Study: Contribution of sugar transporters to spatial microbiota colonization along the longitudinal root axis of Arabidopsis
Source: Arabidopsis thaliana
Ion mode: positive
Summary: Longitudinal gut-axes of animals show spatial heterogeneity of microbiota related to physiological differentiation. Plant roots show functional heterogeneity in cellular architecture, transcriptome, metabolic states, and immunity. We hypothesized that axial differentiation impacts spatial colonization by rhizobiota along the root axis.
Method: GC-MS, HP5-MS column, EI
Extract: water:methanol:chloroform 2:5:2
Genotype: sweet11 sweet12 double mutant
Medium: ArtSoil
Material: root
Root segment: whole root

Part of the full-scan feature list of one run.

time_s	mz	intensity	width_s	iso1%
716	117.1	2.0e4	2	-
716	306.1	2.2e4	2	31
723	342.1	4.1e4	1	35
723	239.0	2.8e4	1	22
728	142.1	2.3e4	1	-
731	84.0	2.5e4	2	12
731	129.1	2.1e4	2	-
731	246.1	4.1e5	2	23
731	73.1	1.1e5	2	12
731	128.1	7.8e4	2	-
731	156.1	5.9e4	2	18
731	230.1	4.3e4	2	22
731	348.1	3.2e4	2	29
731	218.1	2.0e4	2	26
737	218.1	5.3e4	2	22
737	192.1	3.7e4	2	18
741	174.1	2.4e4	2	19
760	73.1	1.6e5	2	-
760	116.1	1.4e5	2	-
760	231.1	1.4e5	2	25
760	132.1	7.6e4	2	-
760	188.1	6.8e4	2	23
760	141.1	6.1e4	2	18
760	218.1	3.1e4	2	22
760	131.0	2.9e4	2	-
760	100.0	2.5e4	2	-
760	202.0	2.3e4	2	-
760	74.1	2.2e4	2	-
760	258.1	2.1e4	2	-
760	159.0	2.0e4	2	18
760	133.0	2.0e4	2	-
760	117.1	3.2e4	2	-
769	217.1	3.5e4	2	24
769	103.0	3.3e4	2	10
769	307.1	2.6e4	2	32
772	173.1	6.1e4	2	14
772	156.1	3.8e4	2	-
772	155.1	3.1e4	2	-
774	268.1	3.8e4	2	22
774	199.1	4.9e4	2	16
775	277.2	3.0e4	2	22
778	73.1	5.9e4	3	-
778	84.1	3.8e4	2	10
778	156.1	2.8e4	2	19
781	100.1	2.2e4	2	-
782	217.1	4.5e4	2	22
782	204.1	4.5e4	2	24
795	227.1	7.4e4	2	25
795	203.1	6.7e4	2	-
795	156.1	3.2e4	2	-
795	217.1	2.4e5	2	-
795	147.0	2.3e5	2	16
795	73.1	2.0e5	2	10
795	205.1	1.3e5	2	21
795	319.1	1.2e5	2	30
795	103.0	8.6e4	2	11
795	218.1	6.6e4	2	-
795	129.0	6.0e4	2	-
795	204.1	5.3e4	2	-
795	189.0	5.1e4	2	-
795	117.0	3.7e4	2	14
795	317.2	3.6e4	1	33
795	219.1	2.7e4	2	17
795	128.0	2.6e4	2	-
795	133.0	2.5e4	2	-
795	191.1	2.5e4	2	16
795	277.1	2.2e4	2	29
796	307.1	7.6e4	2	29
796	155.1	3.8e4	2	-
796	186.0	3.4e4	2	16
797	174.1	2.8e4	2	22
806	117.1	2.5e4	2	14
810	171.1	4.5e4	2	19
810	243.1	4.4e4	2	22
810	100.0	2.1e4	2	-
811	217.1	7.1e4	2	-
811	333.1	4.0e4	2	-
811	292.1	3.7e4	2	-
811	103.0	3.0e4	2	12
811	205.1	6.1e4	2	20
812	299.1	8.4e4	2	24
812	357.1	8.0e4	2	29
812	315.1	2.2e4	2	28
814	156.1	1.1e6	2	15
814	155.1	4.4e5	2	-
814	73.1	4.2e5	2	13
814	245.1	3.6e5	2	23
814	147.1	2.5e5	2	18
814	203.1	1.4e5	2	-
814	347.2	9.5e4	2	31
814	128.1	8.2e4	2	-
814	131.0	8.1e4	2	-
814	229.1	5.7e4	2	-
814	145.1	5.5e4	2	-
814	114.1	4.2e4	2	-
814	227.1	4.0e4	2	-
814	126.0	3.9e4	2	-
814	133.0	3.8e4	2	-
814	100.0	3.7e4	2	-
814	139.1	3.6e4	2	-
814	204.1	3.6e4	2	-
814	230.1	3.4e4	2	-
814	362.2	3.3e4	2	30
814	301.2	3.2e4	2	32
814	273.1	3.1e4	2	28
814	116.0	3.0e4	2	-
814	129.1	2.8e4	2	-
814	115.0	2.8e4	2	-
814	142.1	2.7e4	2	-
814	130.0	2.6e4	2	-
814	188.1	2.5e4	2	-
814	132.0	2.2e4	2	-
814	216.1	2.0e4	2	-
814	257.1	2.8e4	2	-
814	218.1	7.5e4	2	-
814	232.1	3.9e4	2	24
814	219.1	2.9e4	2	-
814	217.1	2.4e5	1	-
815	450.2	2.0e4	2	42
817	292.1	2.6e4	2	31
831	334.2	2.6e4	2	29
832	204.1	2.3e4	2	20
838	204.1	4.5e4	2	20
838	191.1	2.4e4	2	18
841	273.1	2.9e5	2	23
841	147.1	2.1e5	2	17
841	73.1	1.5e5	2	9
841	363.2	6.6e4	2	32
841	211.0	3.8e4	2	17
841	183.0	2.5e4	2	20
841	257.0	2.4e4	2	25
841	305.1	2.2e4	2	29
841	347.1	7.0e4	2	30
841	375.1	6.8e4	2	30
841	465.2	3.1e4	2	38
841	133.0	2.0e4	2	-
845	285.2	2.4e4	2	25
845	117.0	2.1e4	4	-
857	147.1	1.7e5	3	17
857	231.1	2.7e4	2	27
857	73.1	3.0e5	2	10
857	173.0	2.4e5	2	15
857	157.0	1.7e5	2	14
857	316.1	1.6e5	2	25
857	245.1	9.1e4	2	-
857	290.1	6.0e4	2	25
857	129.0	5.6e4	2	-
857	133.0	3.6e4	2	17
857	246.1	3.5e4	2	-
857	117.0	2.5e4	2	13
857	103.0	2.4e4	2	13
857	89.0	2.3e4	2	11
857	217.1	2.1e4	3	-
862	264.1	2.7e4	2	23
870	173.0	5.1e4	2	16
870	157.0	3.6e4	2	16
870	316.1	3.1e4	2	26
872	217.1	6.3e4	2	21
872	307.2	4.8e4	2	28
872	103.0	4.8e4	2	11
875	205.1	5.9e4	2	22
875	275.1	3.5e4	2	28
875	292.1	2.7e4	2	30
875	219.1	2.7e4	2	-
875	247.1	2.4e4	2	24
875	305.1	2.0e4	2	33
875	217.1	7.4e4	3	23
875	117.0	2.1e4	2	-
876	133.0	2.9e4	2	-
876	157.0	2.5e4	2	-
876	204.1	2.3e4	2	-
876	331.2	6.0e5	1	30
876	73.1	4.3e5	2	10
876	147.1	2.7e5	2	17
876	188.1	2.0e5	2	-
876	446.2	1.6e5	1	43
876	187.1	1.5e5	2	-
876	243.1	1.3e5	2	23
876	189.1	1.2e5	2	-
876	100.0	9.8e4	2	-
876	201.1	8.2e4	2	-
876	261.1	7.4e4	2	29
876	316.1	6.9e4	2	-
876	357.1	5.7e4	1	38
876	171.1	5.3e4	2	-
876	146.1	5.3e4	2	-
876	356.2	4.7e4	1	-
876	173.1	4.7e4	2	-
876	330.2	4.1e4	1	-
876	245.1	3.8e4	2	-
876	130.0	3.2e4	2	-
876	190.1	3.1e4	2	-
876	258.1	3.1e4	2	-
876	131.0	3.0e4	2	-
876	174.1	3.0e4	2	-
876	172.1	2.8e4	2	-
876	317.1	2.6e4	2	-
876	202.1	2.4e4	2	-
876	72.1	2.2e4	2	-
876	431.2	1.7e5	1	38
877	103.1	3.4e4	3	-
877	307.1	3.6e4	3	30
878	428.2	3.8e4	2	40
879	518.3	6.1e4	2	46
881	204.1	3.7e5	2	-
881	191.1	1.6e5	2	18
882	295.1	2.0e4	2	29
885	205.1	2.5e6	2	20
885	73.1	1.6e6	2	9
885	147.1	1.4e6	2	16
885	160.1	1.3e6	2	17
885	217.1	1.0e6	2	22
885	103.1	4.1e5	2	11
885	157.0	3.8e5	2	19
885	229.1	3.4e5	2	27
885	129.0	3.3e5	2	-
885	117.0	2.8e5	2	11
885	189.1	2.5e5	2	-
885	204.1	2.4e5	2	-
885	133.0	2.2e5	2	14
885	291.1	1.5e5	2	30
885	307.1	1.5e5	2	28
885	191.1	1.4e5	2	18
885	231.1	1.4e5	2	-
885	277.1	1.2e5	2	-
885	274.1	9.3e4	2	-
885	262.1	9.2e4	2	25
885	89.0	9.1e4	2	11
885	233.1	7.7e4	2	-
885	216.1	7.6e4	2	-
885	131.0	7.4e4	2	-
885	130.1	7.1e4	2	-
885	190.1	6.2e4	2	-
885	221.1	6.2e4	2	22
885	163.0	5.9e4	2	16
885	201.1	5.8e4	2	-
885	234.1	5.2e4	2	28
885	143.0	4.7e4	2	19
885	300.1	4.6e4	2	25
885	232.1	4.5e4	2	-
885	278.1	4.2e4	2	-
885	177.0	4.0e4	2	20
885	100.0	3.9e4	2	-
885	246.1	3.9e4	2	-
885	101.0	3.7e4	2	-
885	269.1	3.6e4	2	-
885	275.1	3.0e4	2	-
885	173.1	2.9e4	2	-
885	210.1	2.8e4	2	20
885	186.1	2.5e4	2	-
885	102.1	2.5e4	2	-
885	276.1	2.5e4	2	-
885	145.0	2.5e4	2	-
885	366.2	2.5e4	2	30
885	142.1	2.3e4	2	-
885	172.1	2.3e4	2	-
885	243.1	2.2e4	2	-
885	279.1	2.2e4	2	25
885	83.0	2.2e4	2	-
885	319.2	3.8e6	2	32
885	364.2	1.2e5	2	-
885	305.1	1.2e5	2	-
885	365.2	5.9e4	2	-
885	306.1	5.0e4	2	-
885	374.2	4.3e4	2	31
885	244.1	4.3e4	2	-
885	376.2	3.5e4	2	33
885	203.1	3.2e4	2	-
885	175.0	2.9e4	2	21
885	343.1	2.8e4	2	-
885	114.0	2.8e4	2	-
885	466.3	2.4e4	2	41
885	215.1	2.2e4	2	-
885	332.2	2.0e4	2	-
888	174.1	1.3e5	2	18
888	317.2	9.4e4	2	29
888	156.1	7.9e4	2	-
888	230.1	3.8e4	2	-
888	128.1	2.7e4	2	-
889	154.1	2.4e4	2	-
894	235.1	2.1e4	2	21
894	319.2	7.4e5	2	30
894	205.1	5.1e5	2	20
894	73.1	4.3e5	2	9
894	147.1	3.6e5	2	16
894	160.1	2.3e5	2	20
894	217.1	2.1e5	2	-
894	103.1	1.5e5	2	10
894	157.0	8.6e4	2	16
894	129.1	7.9e4	2	-
894	133.0	7.1e4	2	15
894	229.1	6.9e4	2	28
894	117.0	6.4e4	2	14
894	189.0	5.6e4	2	-
894	204.1	5.1e4	2	-
894	233.1	3.4e4	2	-
894	89.0	3.2e4	2	11
894	307.1	3.1e4	2	33
894	191.1	2.8e4	2	18
894	131.0	2.1e4	2	-
895	277.1	2.9e4	2	-
895	291.1	2.6e4	2	33
895	305.1	2.3e4	2	-
897	218.1	1.6e5	2	21
897	280.1	2.0e4	2	31
904	374.1	1.0e5	2	33
904	73.1	6.3e4	4	-
905	333.1	2.4e4	2	-
906	332.1	6.2e4	2	-
906	205.1	2.3e4	2	21
910	217.1	2.7e4	2	23
920	73.1	2.0e5	2	9
920	217.1	1.6e5	2	-
920	218.1	4.3e4	2	-
920	129.0	3.5e4	2	-
920	103.0	2.6e4	2	13
920	219.1	2.0e4	2	21
920	204.1	6.0e5	2	21
920	191.1	3.0e5	2	18
920	147.1	1.6e5	2	16
920	189.0	3.6e4	2	-
920	133.0	2.2e4	2	-
933	73.1	9.8e4	2	-
933	292.1	9.4e4	2	31
933	217.1	6.4e4	2	22
933	319.1	6.2e4	2	29
933	205.1	5.4e4	2	22
933	103.0	2.4e4	2	12
933	305.1	4.3e4	2	32
933	333.1	3.4e4	2	34
938	117.0	6.0e5	2	10
938	73.1	3.5e5	2	10
938	132.0	3.4e5	2	-
938	75.0	2.5e5	2	7
938	129.0	2.4e5	2	15
938	145.1	2.1e5	2	14
938	131.0	9.6e4	2	-
938	133.0	6.8e4	2	-
938	69.1	4.4e4	2	-
938	83.1	2.9e4	2	-
938	97.1	2.7e4	2	-
938	95.1	2.7e4	2	-
938	81.1	2.3e4	2	-
938	313.2	8.1e5	2	26
938	328.3	7.9e4	1	27
938	201.1	7.4e4	2	18
938	285.2	4.4e4	2	26
938	269.2	4.1e4	2	29
938	116.0	3.3e4	2	-
938	187.1	2.8e4	2	-
938	185.1	2.5e4	2	19
938	243.2	2.5e4	2	26
938	159.1	2.4e4	2	17
938	98.1	2.2e4	2	-
938	143.0	2.2e4	2	-
957	259.1	8.3e4	2	23
957	189.1	4.4e4	2	19
957	100.0	2.5e4	3	-
960	258.1	1.7e5	2	23
960	73.1	9.3e4	3	-
960	159.0	6.2e4	2	16
960	243.1	5.0e4	2	22
960	129.0	2.0e4	2	-
963	218.1	5.1e4	2	23
966	205.1	2.4e4	6	-
966	217.1	7.8e4	5	-
966	103.0	2.0e4	6	12
966	361.2	5.8e4	2	30
967	204.1	6.1e4	3	-
974	73.1	2.1e5	2	9
974	204.1	8.5e4	2	25
974	129.0	4.1e4	2	16
974	103.1	3.1e4	2	11
975	305.1	4.2e5	2	29
975	217.1	3.9e5	2	20
975	147.1	2.2e5	2	16
975	318.1	2.1e5	2	-
975	191.1	1.8e5	2	19
975	319.2	9.6e4	2	-
975	265.1	9.2e4	2	26
975	432.2	4.1e4	2	-
975	320.1	4.0e4	2	34
975	433.2	3.7e4	2	44
975	133.0	3.7e4	2	18
975	367.2	3.6e4	2	35
975	221.1	3.0e4	2	27
975	291.1	2.7e4	2	32
975	393.2	2.1e4	2	39
986	319.2	2.1e4	2	36
1012	337.2	2.6e4	1	29
1015	79.1	3.2e4	2	-
1018	333.1	3.3e4	2	34
1020	357.2	2.9e4	1	34
1023	117.0	6.5e5	2	10
1023	132.0	3.8e5	2	-
1023	73.1	3.4e5	2	10
1023	129.0	2.7e5	2	13
1023	145.1	2.6e5	2	13
1023	75.0	2.5e5	2	7
1023	131.0	9.5e4	2	-
